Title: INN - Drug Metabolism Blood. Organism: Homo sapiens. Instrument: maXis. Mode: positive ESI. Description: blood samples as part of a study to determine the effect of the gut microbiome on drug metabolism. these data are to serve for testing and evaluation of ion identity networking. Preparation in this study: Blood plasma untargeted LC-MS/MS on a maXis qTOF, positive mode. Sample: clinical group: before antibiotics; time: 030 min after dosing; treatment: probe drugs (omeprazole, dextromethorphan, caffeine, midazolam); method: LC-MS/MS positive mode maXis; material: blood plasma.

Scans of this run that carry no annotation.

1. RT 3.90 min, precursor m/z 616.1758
177.126	21
202.122	15
228.973	16
246.980	17
269.935	18
271.208	18
351.964	19
408.889	20
496.139	23
498.150	107
499.156	36
500.142	22
513.150	16
555.167	18
557.163	170
558.171	33
559.142	16
572.160	15
591.013	16
598.381	15
614.184	66
616.177	1000

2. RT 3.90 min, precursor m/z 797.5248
107.085	95
120.081	139
196.862	88
213.156	124
224.138	103
230.080	85
252.132	88
285.139	85
299.206	85
315.199	88
334.136	108
449.744	101
499.746	93
533.939	103
600.819	93
625.148	150
667.692	121
702.051	142
765.867	103
776.017	119
776.132	162
797.525	1000

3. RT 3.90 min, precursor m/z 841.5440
129.103	99
139.098	76
159.116	83
185.175	74
259.090	69
277.126	65
355.232	90
375.115	65
401.219	74
478.908	115
514.321	80
643.276	71
680.253	65
702.660	69
747.514	81
773.586	81
800.985	80
817.513	170
834.622	115
835.025	124
838.166	85
841.544	1000

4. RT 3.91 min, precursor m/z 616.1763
271.212	10
308.998	5
422.969	5
497.152	8
498.152	74
499.148	22
543.134	11
555.162	13
556.163	6
557.018	7
557.161	161
558.165	47
559.158	13
583.717	5
593.014	6
604.696	5
614.181	78
616.177	1000

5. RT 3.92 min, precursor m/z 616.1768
497.135	5
498.150	60
499.151	30
555.163	10
557.164	155
558.167	51
559.172	6
614.181	65
616.175	1000

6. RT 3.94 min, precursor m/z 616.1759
496.148	7
498.151	59
499.152	17
555.164	14
557.162	174
558.160	51
559.168	21
614.178	70
616.176	1000

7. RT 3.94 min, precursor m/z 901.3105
102.054	51
120.079	50
557.169	180
614.181	72
616.102	54
616.175	1000
617.181	416
618.182	169
664.326	53
769.146	50
787.275	63
813.605	72
815.387	56
853.258	75
856.187	76
859.660	68
861.569	59
874.217	58
878.756	75
879.025	93
899.552	200
901.313	66

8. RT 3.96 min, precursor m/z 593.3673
87.946	137
89.060	125
187.111	84
191.130	65
205.148	67
271.214	59
311.241	92
329.193	61
402.008	71
439.240	63
465.272	69
467.944	90
490.743	80
509.891	63
533.301	65
559.320	94
560.815	63
577.355	65
579.330	67
582.895	65
591.421	61
593.370	1000

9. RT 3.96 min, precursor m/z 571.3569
103.077	266
133.085	124
147.098	65
161.103	61
194.061	63
249.164	65
251.781	72
253.163	74
278.186	86
286.149	84
289.180	76
303.266	68
355.785	70
373.217	68
375.252	68
376.793	70
377.679	78
387.223	89
477.117	72
502.688	91
568.335	131
571.353	1000

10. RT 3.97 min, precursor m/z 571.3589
103.076	117
128.942	67
131.079	103
133.087	140
147.106	159
159.104	74
162.103	94
164.924	92
175.140	76
205.143	78
206.143	108
211.153	67
220.149	76
249.180	80
326.024	71
377.311	78
393.170	69
489.264	76
532.169	122
568.890	85
569.364	90
571.353	1000

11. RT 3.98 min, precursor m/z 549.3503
89.066	403
103.073	366
133.086	1000
147.111	342
154.108	415
171.103	390
176.124	512
197.131	451
218.160	488
231.154	354
249.168	598
282.997	390
299.111	451
305.223	573
342.788	354
354.161	427
453.254	354
465.660	427
516.337	646
529.209	622
530.201	537
547.314	403

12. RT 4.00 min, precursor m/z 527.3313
103.077	68
116.082	81
143.104	62
147.104	75
161.113	98
165.104	92
189.153	75
204.173	83
205.150	130
245.159	96
256.904	66
257.829	66
330.971	66
333.862	70
341.174	66
387.229	109
430.242	104
465.875	68
475.024	102
524.836	90
525.328	94
527.327	1000

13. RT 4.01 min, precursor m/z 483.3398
89.059	673
103.074	654
133.088	673
154.108	923
194.086	692
241.139	634
244.066	519
255.206	481
277.912	538
302.820	711
307.218	634
307.824	596
325.208	538
343.205	615
363.187	885
367.773	538
408.962	654
416.784	654
435.492	558
436.494	981
465.289	500
481.278	1000

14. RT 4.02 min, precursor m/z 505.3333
89.059	1000
147.084	192
161.118	263
177.114	212
206.890	263
213.120	424
223.100	444
227.126	313
237.149	384
259.151	323
285.186	242
289.124	303
351.216	414
358.269	212
380.088	364
391.922	252
415.803	172
447.078	202
449.203	283
457.229	222
469.273	252
497.778	273

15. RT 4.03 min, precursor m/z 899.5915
129.103	89
159.090	83
167.089	95
178.052	115
244.169	87
305.143	79
467.247	77
510.205	101
570.229	81
577.822	77
578.171	95
616.182	143
632.777	79
741.406	109
773.444	77
800.236	97
879.556	149
881.986	113
893.768	119
894.488	139
895.430	113
899.593	1000

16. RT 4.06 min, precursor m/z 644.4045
89.061	56
103.069	56
130.091	75
169.115	64
174.096	50
238.152	56
251.149	56
315.153	45
368.315	63
382.682	49
385.276	52
419.808	58
424.371	66
476.859	53
478.344	55
498.163	47
529.215	69
571.132	58
633.416	52
640.313	61
641.384	47
644.409	1000

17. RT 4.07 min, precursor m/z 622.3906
177.122	76
179.118	76
203.993	78
204.986	84
220.152	167
248.917	95
255.209	155
263.149	69
267.947	71
287.156	84
287.943	73
331.950	189
334.933	109
391.976	127
393.970	376
455.998	105
540.001	620
541.026	169
558.038	89
619.165	100
619.355	71
622.387	1000

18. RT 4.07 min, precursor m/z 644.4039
89.056	68
145.086	49
145.122	56
147.098	67
192.132	46
249.189	58
252.094	53
282.758	65
312.154	63
329.151	60
437.353	91
463.204	47
504.904	47
507.255	63
540.347	67
546.447	47
593.368	89
594.979	54
603.208	51
631.603	68
641.386	61
644.403	1000

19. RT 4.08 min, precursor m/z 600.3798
89.061	68
133.087	141
165.103	42
169.114	62
194.122	38
205.146	38
209.123	50
233.967	44
237.884	35
238.150	47
239.153	41
371.775	44
383.819	35
431.859	40
486.778	38
534.112	79
538.296	38
558.076	48
559.281	48
573.398	46
581.290	42
600.377	1000

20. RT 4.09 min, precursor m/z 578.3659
89.042	47
89.061	55
103.076	50
134.094	58
147.102	55
191.114	47
197.150	50
198.139	46
205.149	49
223.147	58
263.210	62
438.225	49
455.209	46
479.349	47
488.025	53
505.107	77
518.713	52
531.293	46
536.258	50
539.092	52
575.348	111
578.362	1000

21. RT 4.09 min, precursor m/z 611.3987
133.085	365
135.116	210
135.974	228
161.121	575
178.109	240
180.107	251
203.027	251
261.135	222
345.013	245
395.066	234
482.657	311
498.148	383
515.322	240
528.165	311
557.152	1000
558.165	216
567.364	204
569.669	204
572.152	449
573.155	329
588.359	204
608.381	383

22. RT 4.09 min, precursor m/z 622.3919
89.062	140
227.161	101
227.930	193
227.992	162
235.160	97
269.938	200
285.951	156
287.949	110
291.938	94
329.952	99
351.965	178
393.968	143
431.240	112
455.988	132
475.990	197
499.191	99
540.001	434
558.024	191
560.063	114
569.203	101
619.394	184
622.386	1000

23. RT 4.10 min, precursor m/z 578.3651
89.062	51
103.076	51
117.090	53
131.092	55
133.080	58
161.137	62
172.993	51
182.082	51
210.998	45
297.127	56
313.748	59
400.338	53
406.283	63
435.249	62
498.315	54
512.261	49
518.169	55
525.612	55
537.710	49
559.745	49
576.385	47
578.360	1000

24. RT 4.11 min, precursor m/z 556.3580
89.059	516
101.061	532
103.077	1000
116.084	742
143.110	629
147.104	806
161.121	436
177.111	581
191.117	484
192.126	532
198.138	645
212.122	500
223.170	436
230.002	548
259.159	468
273.157	613
350.113	661
357.186	484
367.790	548
430.670	581
437.021	564
447.034	484

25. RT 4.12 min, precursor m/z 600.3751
87.042	84
89.057	150
101.058	93
155.072	76
169.097	64
189.140	62
191.131	138
206.142	112
221.013	103
231.147	91
313.120	74
319.234	84
326.213	67
359.201	72
388.853	67
421.309	84
423.725	117
537.776	57
545.024	60
558.005	64
597.365	81
600.383	1000

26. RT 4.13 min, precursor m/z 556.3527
89.062	66
103.075	39
117.091	41
142.935	40
147.105	39
158.088	36
162.906	45
169.118	43
177.105	38
187.129	45
191.132	37
216.140	43
221.092	50
250.177	37
291.158	41
310.213	36
440.810	49
485.228	40
512.999	38
536.173	40
553.342	37
556.349	1000

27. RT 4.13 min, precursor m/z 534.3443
117.082	658
147.105	672
151.148	466
179.122	425
189.166	466
191.140	575
221.141	562
235.012	480
304.177	658
319.213	534
345.226	534
355.193	466
392.788	452
398.366	480
463.004	575
466.689	589
474.154	493
483.969	425
495.980	521
531.213	425
531.308	493
532.331	1000

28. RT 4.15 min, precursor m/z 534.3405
101.059	726
126.027	588
129.094	686
133.086	608
145.124	843
161.120	981
165.103	667
175.134	922
220.150	628
291.155	588
329.200	942
346.780	686
354.133	823
356.198	1000
361.265	608
413.197	686
424.937	686
467.016	942
485.230	706
531.217	608
531.335	902
531.845	667

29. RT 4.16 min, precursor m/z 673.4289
103.075	90
132.112	110
135.070	101
147.101	107
161.121	122
170.063	136
173.118	93
180.103	148
237.227	99
277.273	93
282.163	122
293.200	90
374.346	162
382.253	139
405.787	96
456.870	93
482.295	104
497.040	96
511.511	104
527.958	125
631.161	116
673.427	1000

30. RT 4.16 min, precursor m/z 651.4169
103.081	587
132.096	739
164.927	847
185.052	913
246.159	869
249.168	739
260.165	1000
337.241	609
352.257	782
387.234	652
524.742	630
536.702	652
542.133	913
555.705	609
574.734	761
581.857	695
614.165	652
614.201	913
622.345	717
634.687	717
648.939	804
649.435	761

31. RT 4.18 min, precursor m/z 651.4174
87.066	79
103.076	67
126.081	73
134.089	67
141.022	71
187.143	81
198.139	87
205.135	69
209.124	73
238.146	75
321.225	57
361.814	73
396.779	65
411.270	75
580.351	79
594.184	75
614.165	129
615.319	81
616.193	61
631.235	79
648.589	65
651.409	1000

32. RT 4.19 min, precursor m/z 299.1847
140.950	61
197.885	58
210.883	92
212.869	98
213.937	61
215.859	87
219.876	104
235.868	136
237.184	113
251.853	81
253.181	84
279.230	72
299.185	1000

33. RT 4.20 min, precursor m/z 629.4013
103.073	110
117.091	83
133.088	92
134.090	70
147.107	95
159.135	57
165.102	68
183.134	122
216.138	85
245.180	90
263.130	58
321.251	57
338.270	57
339.276	77
341.770	78
347.251	65
404.297	60
453.694	60
489.778	88
490.408	58
626.380	62
629.398	1000

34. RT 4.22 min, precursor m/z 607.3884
103.075	205
147.103	85
159.144	82
161.117	170
176.949	80
179.097	87
185.130	117
226.953	80
249.179	137
305.181	77
313.180	80
321.787	82
340.736	95
460.334	85
504.325	127
513.156	150
540.280	87
552.632	105
604.339	80
604.860	115
605.398	107
607.382	1000

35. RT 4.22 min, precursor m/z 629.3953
145.104	68
148.111	66
158.100	66
159.139	53
161.120	83
187.153	56
250.184	51
260.169	75
285.841	55
333.180	50
336.223	61
416.929	61
461.149	53
472.274	50
497.085	58
502.605	56
507.322	56
591.032	76
592.108	68
603.717	58
626.891	61
629.394	1000

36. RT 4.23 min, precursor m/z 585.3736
89.062	82
161.120	143
200.025	50
219.153	52
224.179	45
233.109	38
297.127	125
304.223	43
312.200	38
349.228	38
362.230	51
437.837	45
467.185	41
496.218	66
518.333	45
521.190	46
534.584	47
559.364	41
582.356	46
583.250	207
583.865	49
585.372	1000

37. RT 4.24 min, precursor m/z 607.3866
83.023	82
89.061	73
101.065	75
105.051	104
228.951	82
260.159	82
310.212	79
337.124	61
387.164	63
453.311	63
454.707	73
455.150	68
499.057	93
503.188	61
510.146	61
518.975	68
521.321	68
542.291	79
577.321	63
596.911	68
601.675	77
607.391	1000

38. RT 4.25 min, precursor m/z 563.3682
89.060	1000
132.012	327
133.087	289
149.063	279
161.118	423
184.077	539
223.147	615
252.171	337
303.201	327
407.211	317
473.200	461
507.257	461
516.228	298
522.952	356
528.200	298
545.028	337
548.362	308
552.372	423
560.315	365
560.359	317
560.842	375
561.270	308

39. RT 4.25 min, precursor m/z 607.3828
89.060	97
99.083	95
147.103	75
151.091	142
157.120	77
221.066	90
249.163	90
330.098	90
340.224	109
347.199	82
396.234	80
447.248	82
454.350	75
461.046	85
497.183	99
521.200	99
557.288	80
571.202	102
589.220	85
597.463	132
604.383	179
607.381	1000

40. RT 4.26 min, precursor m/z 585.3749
89.062	145
103.072	70
133.090	147
157.018	72
157.989	80
193.112	82
300.143	70
307.266	65
313.040	65
341.247	75
449.281	80
454.924	75
475.372	95
480.771	67
498.196	75
508.868	67
533.315	92
540.270	87
582.300	67
582.894	80
583.261	165
585.376	1000

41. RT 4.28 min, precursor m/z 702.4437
102.055	81
103.077	86
133.092	117
180.105	99
201.134	89
413.762	99
487.256	84
495.761	79
507.326	79
532.885	74
537.399	71
558.167	71
559.321	74
565.648	86
573.836	86
607.062	79
640.998	84
644.012	122
657.118	84
666.398	112
700.471	107
702.444	1000

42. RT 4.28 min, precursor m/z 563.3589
89.060	125
101.099	92
104.111	125
140.097	87
147.988	60
157.081	57
162.125	115
184.077	62
213.111	80
228.975	70
259.141	67
267.200	117
272.216	97
374.838	77
386.096	97
447.784	80
475.307	137
478.748	85
480.220	77
486.251	82
539.743	75
563.362	1000

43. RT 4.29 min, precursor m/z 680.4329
83.020	68
89.054	62
109.101	64
111.043	73
117.094	59
120.082	59
145.090	164
205.146	80
245.181	66
256.182	62
264.832	59
266.174	59
287.839	84
452.308	66
475.792	66
552.250	82
609.743	59
617.265	64
631.001	82
653.574	60
660.020	68
680.436	1000

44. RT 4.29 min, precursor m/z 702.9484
103.061	113
131.068	92
177.103	102
203.133	113
270.890	116
296.188	148
325.029	113
362.883	134
368.256	92
388.845	127
440.262	123
457.717	116
527.732	144
575.007	109
578.637	151
636.604	95
641.849	109
644.016	155
647.295	99
656.617	102
664.217	120
702.952	1000

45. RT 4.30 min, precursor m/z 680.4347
133.084	186
249.170	119
265.158	83
339.112	74
347.208	83
389.841	74
480.711	76
549.612	86
594.974	83
604.578	88
605.777	102
619.118	76
619.399	93
628.399	88
644.927	100
647.424	79
651.419	86
661.420	119
673.035	79
677.943	81
678.430	81
680.432	1000

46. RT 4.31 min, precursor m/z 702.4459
89.059	113
120.077	105
133.088	84
199.879	89
200.138	118
235.893	87
266.153	108
285.163	97
302.219	87
439.351	105
514.119	84
522.838	87
545.138	92
580.674	94
595.624	94
623.333	84
623.383	97
644.013	160
645.030	100
657.490	108
699.953	102
702.436	1000

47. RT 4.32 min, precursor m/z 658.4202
99.080	59
103.075	70
147.102	84
158.988	54
191.130	60
209.153	54
211.148	73
224.101	51
234.164	62
263.194	51
296.195	53
509.256	66
554.104	66
583.028	63
587.287	57
599.753	54
616.175	84
620.610	62
643.381	65
655.939	90
656.722	63
658.421	1000

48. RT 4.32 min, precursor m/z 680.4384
119.086	979
129.103	596
131.109	915
186.923	809
205.141	574
212.152	873
221.141	702
245.821	660
348.795	702
397.300	574
416.217	617
498.361	830
510.165	574
523.778	723
551.936	702
604.347	745
610.751	617
626.232	787
656.602	851
660.188	574
663.965	1000
677.468	958

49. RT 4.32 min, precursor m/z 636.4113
138.097	97
144.107	69
177.091	71
179.107	67
183.134	86
234.148	69
240.924	86
308.904	82
346.013	79
358.738	71
398.757	84
413.397	112
462.201	82
465.688	71
487.235	99
536.687	64
538.949	64
571.651	71
597.989	64
633.383	114
634.406	77
636.404	1000

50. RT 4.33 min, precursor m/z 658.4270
99.991	380
133.084	431
187.116	418
208.014	519
212.084	481
225.103	456
236.121	392
274.178	646
276.152	355
378.064	545
412.868	481
518.541	380
534.829	392
566.806	405
591.774	380
598.740	443
608.534	443
616.106	380
616.182	1000
637.365	367
655.358	443
655.930	380

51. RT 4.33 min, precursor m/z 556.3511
80.948	65
87.042	67
125.099	82
186.129	65
201.131	58
235.159	60
249.173	95
288.172	71
320.130	55
403.248	58
417.724	55
451.029	60
462.288	62
502.937	56
511.280	58
515.498	84
528.231	58
534.280	71
540.962	93
546.539	55
554.002	200
556.346	1000

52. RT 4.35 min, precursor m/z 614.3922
87.080	78
89.061	138
101.057	114
103.077	136
207.158	78
218.882	76
241.178	87
271.710	96
369.336	96
373.344	74
416.202	83
453.299	74
462.198	85
472.218	83
493.311	74
567.746	76
568.659	83
578.363	181
586.167	78
610.928	89
611.357	98
614.394	1000

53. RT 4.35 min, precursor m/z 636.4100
101.097	67
102.069	92
133.099	69
164.926	67
176.127	82
195.135	69
205.143	86
255.090	82
336.928	71
388.240	94
394.229	73
456.349	67
484.428	65
546.688	69
550.066	67
567.759	73
568.842	73
580.005	76
592.248	94
616.727	71
634.434	71
636.405	1000

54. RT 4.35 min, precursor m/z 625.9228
89.055	70
143.089	66
184.071	53
194.119	57
269.937	72
281.164	55
308.738	90
311.946	47
330.732	47
393.109	47
429.000	60
473.845	56
476.676	60
480.821	49
541.012	60
567.841	57
622.034	187
622.432	47
622.908	75
623.033	1000
623.393	110
624.042	172

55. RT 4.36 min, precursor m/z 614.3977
101.096	64
132.101	75
135.995	83
169.116	66
198.048	70
217.188	62
249.178	108
279.117	64
296.192	62
297.125	64
314.672	104
365.252	68
392.259	72
407.763	70
472.242	89
478.185	62
553.712	79
578.848	68
589.775	73
600.290	139
612.820	77
614.390	1000

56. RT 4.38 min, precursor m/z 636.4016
117.090	89
145.086	86
145.126	111
147.095	136
320.263	97
334.142	78
335.222	178
349.247	111
394.827	81
413.720	86
449.837	83
474.919	81
491.279	97
565.166	94
570.981	136
588.246	89
591.588	142
595.079	94
610.833	86
617.711	94
633.441	89
636.406	1000

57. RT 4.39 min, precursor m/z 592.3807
89.060	245
133.088	112
142.936	97
175.137	127
205.084	88
207.122	109
208.140	130
261.151	94
274.174	100
296.239	148
297.143	88
347.247	154
408.016	94
418.714	121
452.769	97
472.675	109
481.241	106
506.232	94
526.232	112
534.280	100
550.154	94
592.375	1000

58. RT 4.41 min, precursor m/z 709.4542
161.120	90
187.131	138
202.121	125
218.841	106
282.082	106
295.227	93
375.057	161
467.280	125
527.312	90
546.747	109
588.550	93
590.364	93
598.342	122
609.797	103
612.574	113
657.865	116
672.491	96
683.411	113
706.973	167
707.432	100
707.479	106
709.447	1000

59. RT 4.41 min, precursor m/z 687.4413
102.056	143
103.079	111
107.969	120
159.137	132
216.141	140
217.933	149
236.157	135
281.170	126
336.166	94
391.058	91
411.081	91
429.280	99
525.365	114
552.612	105
580.976	117
582.147	99
633.054	94
649.380	96
651.407	105
660.612	99
668.310	140
687.432	1000

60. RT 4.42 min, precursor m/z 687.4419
84.049	98
103.080	91
104.052	106
130.056	78
147.106	228
189.061	80
249.170	93
261.135	98
361.924	88
374.778	119
421.317	114
449.022	75
502.684	124
535.320	117
554.278	78
574.172	83
576.019	78
577.330	88
579.064	70
583.239	73
637.385	80
687.438	1000
